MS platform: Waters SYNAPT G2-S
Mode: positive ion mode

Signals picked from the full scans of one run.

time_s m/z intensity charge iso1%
383 762.501 3.8e3 1 52
386 738.504 5.6e3 1 37
386 460.377 4.0e3 - -
386 478.328 3.8e3 - -
386 527.296 3.7e3 - -
391 828.548 1.5e4 1 54
391 780.550 7.3e3 1 40
391 805.552 6.0e3 - -
391 784.572 5.8e3 1 18
391 756.551 5.6e3 1 48
391 494.256 3.2e3 - -
395 480.276 7.0e5 1 26
395 462.266 3.5e5 1 26
395 538.279 2.6e5 1 26
395 554.245 6.2e4 1 32
395 806.566 5.4e4 1 47
395 560.261 4.4e4 1 30
395 337.252 4.3e4 1 25
395 520.268 2.9e4 - -
395 569.208 2.5e4 - -
395 355.262 2.2e4 1 28
395 502.258 2.0e4 - -
395 572.216 1.9e4 - -
395 319.242 1.2e4 - -
395 800.899 1.1e4 - -
395 811.888 9.6e3 2 76
395 784.931 7.4e3 - -
395 571.216 7.1e3 - -
395 803.905 6.9e3 - -
395 832.582 6.6e3 1 51
395 551.197 6.2e3 - -
395 758.564 4.2e3 - -
395 813.890 3.7e3 2 68
395 393.224 3.2e3 - -
400 498.286 1.6e5 1 27
400 450.266 1.8e4 1 29
400 126.022 1.2e4 - -
400 574.214 8.3e3 - -
400 458.362 3.8e3 - -
400 536.232 3.5e3 - -
400 209.132 2.9e3 - -
400 439.193 2.6e3 - -
404 425.216 3.5e3 - -
407 496.272 2.7e5 1 27
407 536.264 1.5e5 1 28
407 478.261 8.6e4 1 30
407 514.282 7.9e4 1 29
407 460.250 4.8e4 1 31
407 558.245 4.4e4 - -
407 552.230 3.8e4 - -
407 335.237 2.0e4 - -
407 407.203 1.0e4 1 22
407 568.199 1.0e4 - -
407 550.190 4.2e3 - -
407 293.173 3.5e3 - -
412 503.299 1.8e4 - -
412 518.253 1.4e4 1 32
412 525.281 8.7e3 - -
412 341.247 7.1e3 - -
412 441.298 6.6e3 - -
412 359.258 5.6e3 - -
412 505.312 4.2e3 - -
416 513.317 1.2e4 1 29
416 786.501 5.0e3 1 48
421 213.146 2.3e4 - -
421 339.268 3.4e3 - -
424 461.289 2.4e4 1 19
424 485.324 1.2e4 - -
424 544.266 6.4e3 1 38
424 501.285 3.1e3 - -
429 489.319 8.7e4 1 28
429 471.309 4.3e4 1 29
429 430.294 2.4e4 - -
429 435.288 2.0e4 - -
429 671.337 1.4e4 - -
429 427.318 1.4e4 - -
429 417.279 1.1e4 - -
429 409.309 7.8e3 - -
429 405.276 6.6e3 - -
429 407.294 6.1e3 - -
429 387.252 6.0e3 - -
429 466.275 4.0e3 - -
429 189.127 3.9e3 - -
433 221.115 6.2e4 - -
433 511.301 4.0e4 1 31
433 391.208 3.5e4 1 22
433 261.110 2.9e4 - -
433 487.303 7.9e3 1 36
433 437.303 4.7e3 - -
433 509.286 4.5e3 - -
433 161.132 4.1e3 - -
433 533.187 3.7e3 - -
433 395.239 3.6e3 - -
433 227.179 3.6e3 - -
433 423.288 3.4e3 - -
433 305.165 3.2e3 - -
433 534.191 2.9e3 - -
433 229.159 2.8e3 - -
433 177.128 2.6e3 - -
437 355.262 3.2e5 1 23
